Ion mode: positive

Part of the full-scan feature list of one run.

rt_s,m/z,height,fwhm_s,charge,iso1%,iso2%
27,135.948,1.7e1,7,-,-,-
28,107.951,1.2e1,6,-,-,-
29,139.968,2.0e1,2,-,-,-
31,118.946,1.6e1,5,-,-,-
31,143.961,2.0e1,5,-,-,-
32,145.930,2.2e1,5,-,-,-
32,236.945,8.1e0,6,-,-,-
33,154.996,2.1e1,5,-,-,-
34,155.007,1.6e1,6,-,-,-
38,142.968,1.4e1,4,-,-,-
38,128.953,3.2e1,23,-,-,-
38,139.964,1.3e1,4,-,-,-
38,158.006,8.1e0,3,-,-,-
39,117.936,2.6e1,22,-,-,-
39,135.946,1.6e1,8,-,-,-
40,158.962,5.5e1,8,-,-,-
40,186.959,2.0e1,6,-,-,-
41,146.166,3.4e1,4,-,-,-
42,245.021,4.1e1,3,-,-,-
42,557.860,3.0e1,4,-,-,-
42,222.907,2.6e1,3,-,-,-
42,156.016,1.6e1,4,-,-,-
42,586.806,8.1e0,4,-,-,-
43,673.827,5.4e1,3,-,-,-
43,450.902,4.3e1,3,-,-,-
43,256.947,4.3e1,4,-,-,-
43,117.946,4.2e1,4,-,-,-
43,123.042,3.9e1,4,-,-,-
43,300.904,3.6e1,3,-,-,-
43,702.793,2.9e1,4,-,-,-
43,301.896,2.9e1,4,-,-,-
43,130.018,2.7e1,3,-,-,-
43,614.868,2.0e1,4,-,-,-
43,245.871,1.5e1,3,-,-,-
43,100.025,5.7e1,5,-,-,-
43,244.017,4.3e1,3,-,-,-
43,701.796,3.8e1,3,-,-,-
43,127.026,3.0e1,4,-,-,-
43,265.934,2.5e1,3,-,-,-
43,131.039,2.3e1,3,-,-,-
43,700.798,2.2e1,2,-,-,-
43,110.266,1.3e1,3,-,-,-
43,151.954,1.3e1,5,-,-,-
44,147.049,2.4e1,3,-,-,-
47,1436.354,4.2e1,3,-,-,-
47,1283.421,3.4e1,3,-,-,-
47,1039.519,4.4e1,2,-,-,-
47,1102.499,3.3e1,4,-,-,-
48,1300.406,4.7e1,3,-,-,-
48,992.523,4.4e1,2,-,-,-
48,1007.551,3.9e1,4,-,-,-
48,938.574,3.8e1,4,-,-,-
50,116.034,4.9e1,2,-,-,-
51,120.067,4.2e1,3,-,-,-
51,296.072,2.7e1,3,-,-,-
52,149.064,5.1e1,4,-,-,-
53,564.214,4.1e1,2,-,-,-
54,166.918,1.4e1,2,-,-,-
56,1027.376,4.1e1,2,-,-,-
56,120.064,1.4e1,5,-,-,-
57,706.178,5.1e1,2,-,-,-
57,161.092,4.7e1,3,-,-,-
57,112.053,4.5e1,2,-,-,-
57,109.030,3.7e1,2,-,-,-
57,631.147,2.8e1,4,-,-,-
57,152.057,3.7e1,3,-,-,-
57,115.040,2.6e1,5,-,-,-
57,805.183,2.5e1,5,-,-,-
58,397.045,3.4e1,3,-,-,-
58,134.044,3.1e1,6,-,-,-
59,157.014,2.7e1,5,-,-,-
60,265.013,2.9e1,6,-,-,-
60,141.953,8.6e0,4,-,-,-
60,265.018,2.7e1,7,-,-,-
60,102.090,1.4e1,9,-,-,-
60,435.002,1.2e1,4,-,-,-
60,128.033,1.1e1,5,-,-,-
60,369.006,1.0e1,5,-,-,-
61,174.892,1.7e1,4,-,-,-
61,119.088,9.1e0,4,-,-,-
61,159.941,8.4e0,4,-,-,-
61,147.078,2.2e1,11,-,-,-
62,531.065,2.2e1,3,-,-,-
62,113.963,1.9e1,8,-,-,-
62,259.969,1.0e1,3,-,-,-
63,275.987,2.6e1,6,-,-,-
63,219.025,1.2e1,8,-,-,-
63,258.111,1.0e1,7,-,-,-
63,435.025,8.1e0,3,-,-,-
63,333.972,1.7e1,7,-,-,-
64,177.956,1.6e1,5,-,-,-
64,142.966,8.1e0,8,-,-,-
64,104.067,8.1e0,5,-,-,-
64,102.094,1.7e1,3,-,-,-
64,127.039,1.1e1,6,-,-,-
65,247.047,3.9e1,4,-,-,-
65,277.030,3.6e1,7,-,-,-
65,157.016,2.1e1,7,-,-,-
65,115.040,1.3e1,4,-,-,-
65,158.964,1.2e1,4,-,-,-
65,241.928,8.7e0,8,-,-,-
66,321.966,3.2e1,6,-,-,-
66,231.972,1.9e1,6,-,-,-
66,133.062,2.0e1,6,-,-,-
66,129.015,9.8e0,4,-,-,-
67,394.984,1.3e1,3,-,-,-
67,205.952,2.7e1,4,-,-,-
67,337.090,1.0e1,5,-,-,-
68,138.055,1.6e1,8,-,-,-
69,363.003,3.3e1,4,-,-,-
69,102.051,1.0e1,6,-,-,-
69,152.057,8.1e0,2,-,-,-
70,117.934,8.1e0,4,-,-,-
70,155.011,7.4e0,4,-,-,-
71,113.963,3.0e1,15,-,-,-
71,169.989,9.5e0,5,-,-,-
71,113.970,2.3e1,7,-,-,-
72,129.022,1.5e1,5,-,-,-
72,277.102,1.5e1,3,-,-,-
72,128.953,2.2e1,12,-,-,-
73,259.964,1.5e1,7,-,-,-
73,133.062,1.4e1,5,-,-,-
74,130.052,2.4e1,7,-,-,-
74,114.968,1.1e1,3,-,-,-
75,136.059,9.1e0,4,-,-,-
75,130.964,1.8e1,5,-,-,-
76,152.054,2.6e1,3,-,-,-
76,275.995,2.1e1,10,-,-,-
76,247.044,1.7e1,4,-,-,-
77,145.964,2.3e1,3,-,-,-
77,101.023,1.6e1,3,-,-,-
78,128.034,7.1e0,7,-,-,-
78,136.063,4.9e1,3,1,10,-
78,485.107,2.6e1,3,-,-,-
79,158.963,3.6e1,18,-,-,-
80,115.043,1.7e1,7,-,-,-
80,154.999,1.5e1,7,-,-,-
80,143.962,1.2e1,5,-,-,-
80,127.034,8.5e0,3,-,-,-
81,157.014,1.6e1,11,-,-,-
81,148.061,1.5e1,4,-,-,-
81,189.033,1.5e1,4,-,-,-
81,125.025,1.4e1,5,-,-,-
82,242.994,4.6e1,4,-,-,-
82,290.134,1.2e1,5,-,-,-
82,145.930,7.7e0,4,-,-,-
83,157.010,1.3e1,6,-,-,-
83,242.989,4.3e1,2,-,-,-
83,322.587,8.1e0,3,-,-,-
83,145.010,8.1e0,3,-,-,-
84,113.967,2.9e1,9,-,-,-
84,130.046,8.7e0,4,-,-,-
84,139.025,8.1e0,3,-,-,-
84,118.080,8.1e0,6,-,-,-
85,322.086,1.9e1,4,-,-,-
85,130.965,1.8e1,3,-,-,-
85,286.961,1.1e1,4,-,-,-
85,261.059,1.1e1,5,-,-,-
85,433.960,9.1e0,5,-,-,-
86,104.052,3.9e1,3,-,-,-
86,465.980,1.7e1,3,-,-,-
88,143.957,1.2e1,4,-,-,-
88,152.056,9.1e0,6,-,-,-
88,222.062,4.7e1,4,1,20,-
88,320.146,2.3e1,4,-,-,-
88,381.992,7.1e0,3,-,-,-
89,405.983,5.5e1,4,-,-,-
89,277.031,1.2e1,7,-,-,-
90,147.029,5.2e1,3,-,-,-
90,175.024,4.3e1,3,-,-,-
90,409.022,4.1e1,3,-,-,-
90,287.972,3.4e1,3,-,-,-
90,189.125,2.5e1,5,-,-,-
90,187.113,1.9e1,4,-,-,-
90,193.034,1.9e1,3,-,-,-
90,433.983,1.3e1,3,-,-,-
90,201.954,3.5e1,5,-,-,-
90,335.941,2.8e1,6,-,-,-
90,322.594,1.6e1,6,-,-,-
90,116.067,1.0e1,5,-,-,-
91,229.157,3.4e1,6,-,-,-
91,104.109,1.7e1,9,-,-,-
91,643.156,1.6e1,3,-,-,-
91,141.013,1.3e1,2,-,-,-
91,150.066,1.1e1,4,-,-,-
91,201.959,3.1e1,7,-,-,-
92,102.092,2.2e1,7,-,-,-
92,130.049,1.8e1,2,-,-,-
92,245.002,1.2e1,4,-,-,-
93,188.093,2.2e1,4,-,-,-
93,242.981,1.0e1,3,-,-,-
93,148.061,8.1e0,6,-,-,-
95,115.038,1.1e1,3,-,-,-
95,130.052,3.7e1,3,-,-,-
95,155.005,9.9e0,3,-,-,-
96,113.965,3.4e1,7,-,-,-
97,130.966,3.1e1,9,-,-,-
97,256.970,1.4e1,5,-,-,-
98,228.967,3.3e1,4,-,-,-
98,145.926,8.1e0,4,-,-,-
